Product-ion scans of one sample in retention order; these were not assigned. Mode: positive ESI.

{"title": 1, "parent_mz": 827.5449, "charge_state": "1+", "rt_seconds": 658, "masses": [435.2162, 477.2287, 478.2318, 507.2397, 508.2465, 535.2338, 536.2374, 550.2573, 551.2630, 827.5430], "heights": [5, 19, 11, 2, 5, 33, 17, 100, 34, 53]}

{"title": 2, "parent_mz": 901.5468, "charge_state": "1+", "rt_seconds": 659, "masses": [479.2068, 491.2076, 492.2153, 493.2223, 521.2181, 523.2335, 539.2291, 551.2260, 565.2449, 581.2396, 607.2544, 624.2581, 625.2659, 857.5181, 901.5474], "heights": [5, 7, 4, 3, 14, 3, 2, 2, 100, 15, 3, 22, 84, 4, 38]}

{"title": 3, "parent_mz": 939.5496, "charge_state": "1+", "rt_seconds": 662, "masses": [497.1825, 524.1667, 556.1958, 569.2065, 574.2090, 629.2251, 661.2538, 939.5558], "heights": [16, 3, 100, 6, 3, 74, 9, 3]}

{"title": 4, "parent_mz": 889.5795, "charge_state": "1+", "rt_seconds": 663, "masses": [91.9046, 263.7624, 427.8662, 477.2292, 478.2335, 479.2433, 521.2224, 537.2507, 551.2657, 568.2745, 581.2403, 582.2347, 610.2790, 611.2871, 889.5677], "heights": [4, 3, 3, 23, 11, 15, 5, 4, 81, 4, 11, 4, 100, 43, 21]}

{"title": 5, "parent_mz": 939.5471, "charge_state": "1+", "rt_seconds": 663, "masses": [497.1831, 524.1692, 556.1953, 569.2026, 587.2153, 629.2250, 661.2537], "heights": [12, 3, 100, 5, 3, 65, 9]}

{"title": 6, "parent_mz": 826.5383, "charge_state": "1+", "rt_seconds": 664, "masses": [91.9036, 114.0045, 187.9722, 434.2079, 435.2193, 449.2327, 462.2083, 477.2286, 507.2411, 535.2348, 549.2512, 550.2582, 662.9919, 826.5391], "heights": [2, 1, 1, 2, 8, 2, 3, 34, 4, 54, 7, 62, 2, 100]}

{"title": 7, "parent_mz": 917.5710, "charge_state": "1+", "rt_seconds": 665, "masses": [91.9057, 181.9503, 248.9712, 258.0579, 465.2280, 480.2492, 503.2452, 519.2360, 521.2540, 535.2718, 537.2560, 547.2361, 551.2676, 552.2712, 565.2458, 579.2602, 580.2673, 607.2552, 638.2720, 639.2817, 641.2610, 677.8318, 690.0714, 740.6105, 852.6144, 860.7755, 885.5588, 917.5760], "heights": [9, 4, 5, 4, 15, 8, 57, 9, 17, 4, 6, 5, 21, 19, 75, 71, 8, 16, 9, 100, 21, 5, 5, 5, 4, 4, 10, 71]}

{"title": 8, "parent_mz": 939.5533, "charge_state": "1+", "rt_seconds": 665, "masses": [91.9072, 497.1826, 524.1725, 556.1964, 569.2047, 587.2124, 597.2072, 629.2259, 643.2712, 661.2561, 939.5625], "heights": [3, 15, 3, 100, 7, 3, 3, 68, 2, 6, 3]}

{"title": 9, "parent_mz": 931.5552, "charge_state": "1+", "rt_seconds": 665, "masses": [79.9453, 81.0699, 83.0857, 90.0032, 101.9065, 103.8512, 237.9453, 246.2947, 279.7816, 326.2211, 465.0997, 517.2235, 535.2330, 547.2322, 563.2292, 581.2394, 591.2225, 595.2551, 623.2516, 654.2616, 655.2780, 931.5557], "heights": [4, 5, 5, 3, 4, 4, 4, 4, 5, 5, 5, 7, 6, 13, 71, 5, 16, 38, 100, 6, 82, 42]}

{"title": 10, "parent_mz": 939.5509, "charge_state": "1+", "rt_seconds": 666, "masses": [496.1751, 497.1823, 524.1697, 556.1958, 569.2054, 574.2028, 587.2158, 597.2136, 629.2255, 643.2773, 661.2529, 871.6037], "heights": [2, 15, 4, 100, 8, 2, 3, 4, 76, 3, 10, 3]}

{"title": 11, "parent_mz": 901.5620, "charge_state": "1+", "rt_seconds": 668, "masses": [81.0700, 93.0698, 95.0854, 109.1011, 254.1551, 291.2683, 396.2929, 459.2152, 485.2330, 503.2423, 513.2313, 515.2435, 531.2386, 545.2551, 549.2446, 551.2640, 559.2330, 563.2655, 565.2476, 591.2607, 609.2773, 610.2762, 622.2809, 623.2896, 625.2680, 869.5603, 883.5203, 901.5519], "heights": [4, 5, 4, 4, 4, 6, 4, 4, 10, 7, 4, 18, 51, 4, 5, 7, 19, 40, 16, 100, 4, 6, 5, 27, 23, 7, 4, 21]}

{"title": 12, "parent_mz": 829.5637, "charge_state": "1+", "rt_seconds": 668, "masses": [91.9026, 95.0853, 435.2560, 437.2355, 438.2350, 461.2330, 479.2439, 480.2484, 481.2208, 489.2646, 495.2378, 507.2735, 510.2610, 517.2620, 523.2343, 524.2347, 535.2697, 552.2733, 553.2790, 627.9256, 801.5692, 829.5614], "heights": [2, 1, 4, 1, 2, 8, 9, 8, 1, 1, 1, 3, 2, 8, 6, 3, 11, 28, 18, 2, 4, 100]}

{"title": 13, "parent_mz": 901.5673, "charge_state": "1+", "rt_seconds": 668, "masses": [81.0702, 83.0860, 95.0855, 109.1015, 151.1129, 291.2693, 459.2177, 460.2251, 475.2108, 485.2343, 486.2073, 503.2452, 515.2464, 521.2215, 531.2382, 549.2482, 551.2693, 559.2361, 563.2667, 565.2443, 581.2411, 591.2603, 622.2714, 623.2896, 624.2635, 625.2686, 753.6509, 869.5511], "heights": [6, 3, 4, 4, 3, 5, 6, 3, 3, 10, 4, 8, 15, 4, 47, 4, 6, 19, 38, 18, 6, 100, 4, 20, 5, 22, 3, 8]}

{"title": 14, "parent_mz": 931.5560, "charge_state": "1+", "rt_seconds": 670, "masses": [81.0704, 91.9063, 491.2028, 505.2267, 517.2214, 518.1939, 519.2003, 535.2391, 545.2172, 547.2362, 549.2134, 563.2291, 573.2122, 581.2404, 591.2223, 595.2581, 623.2511, 637.2631, 654.2681, 655.2762, 931.5553], "heights": [3, 3, 3, 2, 7, 3, 2, 5, 2, 7, 3, 56, 4, 2, 13, 21, 100, 2, 2, 29, 15]}

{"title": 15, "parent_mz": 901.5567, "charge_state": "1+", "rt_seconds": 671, "masses": [81.0701, 479.2087, 485.2353, 491.2080, 492.2149, 493.2231, 503.2448, 515.2443, 521.2180, 523.2316, 531.2386, 559.2319, 563.2657, 565.2448, 581.2400, 591.2607, 623.2879, 624.2588, 625.2661, 857.5184, 901.5549], "heights": [2, 3, 3, 5, 2, 2, 3, 5, 9, 2, 12, 5, 10, 51, 9, 27, 7, 13, 100, 3, 6]}

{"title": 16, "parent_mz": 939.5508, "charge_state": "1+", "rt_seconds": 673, "masses": [91.9025, 447.2526, 497.1794, 556.1959, 569.2083, 573.2452, 574.2047, 597.2021, 629.2260, 643.2745, 661.2762, 803.5655, 871.6010], "heights": [3, 3, 13, 100, 6, 2, 2, 3, 70, 5, 13, 5, 2]}

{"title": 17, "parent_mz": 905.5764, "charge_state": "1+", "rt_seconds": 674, "masses": [91.9015, 91.9065, 135.9311, 395.7774, 463.2130, 493.2224, 507.2403, 533.2541, 535.2339, 536.2432, 549.2505, 553.2380, 567.2614, 577.2416, 591.2639, 595.2526, 608.2646, 609.2704, 626.2734, 627.2821, 787.0026, 887.5686, 905.5774], "heights": [4, 6, 3, 3, 3, 6, 10, 8, 21, 4, 7, 4, 82, 4, 11, 13, 4, 26, 25, 100, 4, 15, 86]}

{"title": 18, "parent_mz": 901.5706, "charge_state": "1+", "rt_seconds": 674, "masses": [91.9058, 459.2175, 473.2324, 475.2146, 476.2597, 485.2341, 486.2027, 503.2460, 515.2444, 521.2200, 531.2389, 541.2187, 549.2480, 559.2348, 563.2658, 565.2447, 581.2402, 590.2525, 591.2606, 622.2781, 623.2879, 624.2578, 625.2657, 869.5615, 901.5723], "heights": [2, 4, 2, 4, 2, 11, 2, 8, 20, 4, 51, 2, 4, 25, 44, 24, 4, 3, 100, 8, 32, 10, 63, 8, 16]}

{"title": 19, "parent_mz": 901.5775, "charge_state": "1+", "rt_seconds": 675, "masses": [91.9019, 459.2163, 475.2110, 485.2341, 486.2040, 487.2507, 503.2456, 513.2293, 515.2440, 531.2395, 541.2241, 549.2477, 559.2341, 563.2657, 565.2480, 575.2693, 590.2531, 591.2603, 622.2789, 623.1910, 623.2864, 625.2665, 869.5556, 901.5748], "heights": [2, 5, 3, 14, 4, 3, 10, 3, 18, 54, 4, 4, 24, 48, 8, 2, 3, 100, 7, 2, 33, 16, 5, 15]}

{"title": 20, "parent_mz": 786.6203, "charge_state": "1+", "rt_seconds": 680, "masses": [81.0701, 83.0854, 85.0286, 91.9026, 95.0858, 113.0595, 142.1227, 173.0809, 184.0733, 325.2738, 339.2893, 395.3152, 417.2975, 419.3140, 430.3292, 589.5187, 699.5536, 712.5855, 786.6210], "heights": [2, 2, 3, 2, 2, 7, 2, 2, 18, 4, 4, 4, 11, 2, 4, 3, 100, 18, 64]}

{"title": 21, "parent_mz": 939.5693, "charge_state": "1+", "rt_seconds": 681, "masses": [99.0884, 165.0993, 262.0467, 287.9379, 447.2539, 497.1819, 509.2267, 514.2346, 535.2078, 544.2366, 553.2203, 556.1952, 567.2415, 569.2020, 570.2249, 629.2297, 643.2740, 661.2716, 871.6098, 939.5697], "heights": [3, 3, 3, 3, 6, 16, 5, 9, 4, 4, 7, 100, 7, 7, 15, 96, 10, 24, 66, 31]}

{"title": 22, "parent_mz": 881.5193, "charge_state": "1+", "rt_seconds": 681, "masses": [81.0701, 91.9051, 95.0856, 475.2128, 476.2223, 477.2285, 507.2400, 508.2471, 521.2170, 549.2498, 552.5491, 567.2603, 608.2630, 609.2708, 881.5208], "heights": [9, 3, 3, 8, 6, 3, 8, 3, 2, 100, 2, 6, 24, 97, 45]}

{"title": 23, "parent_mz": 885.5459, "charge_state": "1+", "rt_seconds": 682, "masses": [91.9061, 351.3658, 402.6727, 420.7642, 447.2245, 473.1979, 475.2136, 519.2402, 547.2342, 606.2477, 607.2550, 607.3478, 678.6150, 753.5557, 780.5139], "heights": [4, 4, 2, 2, 3, 4, 4, 3, 100, 15, 74, 4, 3, 8, 3]}

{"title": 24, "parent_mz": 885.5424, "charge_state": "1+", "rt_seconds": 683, "masses": [78.0126, 91.9028, 117.9634, 147.1534, 335.0974, 371.1666, 453.2711, 473.2015, 547.2332, 575.2367, 606.2511, 607.2552, 643.4077, 723.5809, 753.5566, 870.2693], "heights": [4, 7, 4, 4, 7, 4, 4, 5, 100, 5, 17, 79, 10, 7, 8, 5]}

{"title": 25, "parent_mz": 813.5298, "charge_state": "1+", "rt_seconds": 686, "masses": [91.9025, 95.0855, 148.9911, 477.2705, 521.2953, 535.2724, 537.3219, 563.3401, 565.3213, 581.3524, 591.3323, 608.3364, 609.3429, 775.6561, 813.5304], "heights": [3, 2, 2, 3, 9, 4, 4, 7, 21, 3, 32, 27, 59, 2, 100]}

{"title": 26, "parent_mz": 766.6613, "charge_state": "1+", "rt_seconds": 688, "masses": [81.0704, 85.0287, 95.0860, 118.0868, 144.1020, 162.1130, 236.1495, 237.1532, 238.1565, 252.1465, 456.3714, 474.3820, 482.3839, 483.3924, 484.4001, 500.3951, 501.3979, 502.4093, 514.4144, 516.3926, 528.4312, 766.6597], "heights": [2, 2, 2, 1, 12, 3, 68, 5, 2, 3, 2, 2, 9, 2, 11, 16, 4, 21, 1, 2, 3, 100]}

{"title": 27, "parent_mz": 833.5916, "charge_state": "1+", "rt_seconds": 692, "masses": [81.0702, 83.0858, 91.9038, 92.8641, 93.0698, 95.0859, 107.0854, 109.1012, 121.1011, 123.1160, 145.1016, 169.0439, 187.0755, 517.0358, 554.2821, 555.2799, 581.3107, 684.2136, 815.5792, 833.5939], "heights": [11, 4, 6, 4, 8, 9, 8, 7, 10, 4, 5, 4, 9, 4, 9, 7, 10, 4, 11, 100]}

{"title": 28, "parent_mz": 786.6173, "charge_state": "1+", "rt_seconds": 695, "masses": [81.0697, 83.0856, 85.0286, 86.0966, 95.0856, 109.1012, 113.0600, 124.9996, 142.1228, 184.0733, 311.2582, 313.2738, 325.2747, 327.2876, 337.2747, 339.2894, 351.2899, 395.3179, 417.2992, 430.3305, 589.5190, 683.5557, 699.5536, 712.5844, 786.6207], "heights": [3, 2, 2, 4, 5, 4, 7, 2, 2, 26, 4, 4, 4, 10, 4, 3, 3, 5, 10, 4, 6, 2, 100, 21, 61]}

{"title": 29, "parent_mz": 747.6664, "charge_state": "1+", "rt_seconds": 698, "masses": [81.0690, 88.0746, 93.0688, 95.0844, 97.1000, 107.0842, 109.0999, 114.0540, 116.0707, 121.1010, 123.1154, 135.1155, 144.1005, 291.2680, 360.3262, 362.3408, 406.3319, 424.3420, 460.3996, 461.4032, 465.4055, 659.5275, 660.5258, 673.5591, 747.6631], "heights": [3, 1, 1, 5, 2, 1, 3, 1, 19, 2, 1, 1, 1, 3, 2, 2, 48, 1, 7, 11, 6, 1, 13, 3, 100]}

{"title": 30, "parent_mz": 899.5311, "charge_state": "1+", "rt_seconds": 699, "masses": [81.0701, 83.0856, 95.0856, 97.1011, 489.1922, 490.1992, 491.2068, 521.2187, 563.2292, 581.2404, 622.2419, 623.2507, 857.5173, 899.5248], "heights": [4, 3, 2, 2, 3, 2, 2, 12, 100, 15, 9, 69, 5, 10]}

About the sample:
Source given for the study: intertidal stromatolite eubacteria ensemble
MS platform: Q Exactive
Preparation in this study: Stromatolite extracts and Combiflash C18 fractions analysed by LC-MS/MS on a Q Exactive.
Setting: intertidal pool
Material: stromatolite
Flag: 10
Dataset: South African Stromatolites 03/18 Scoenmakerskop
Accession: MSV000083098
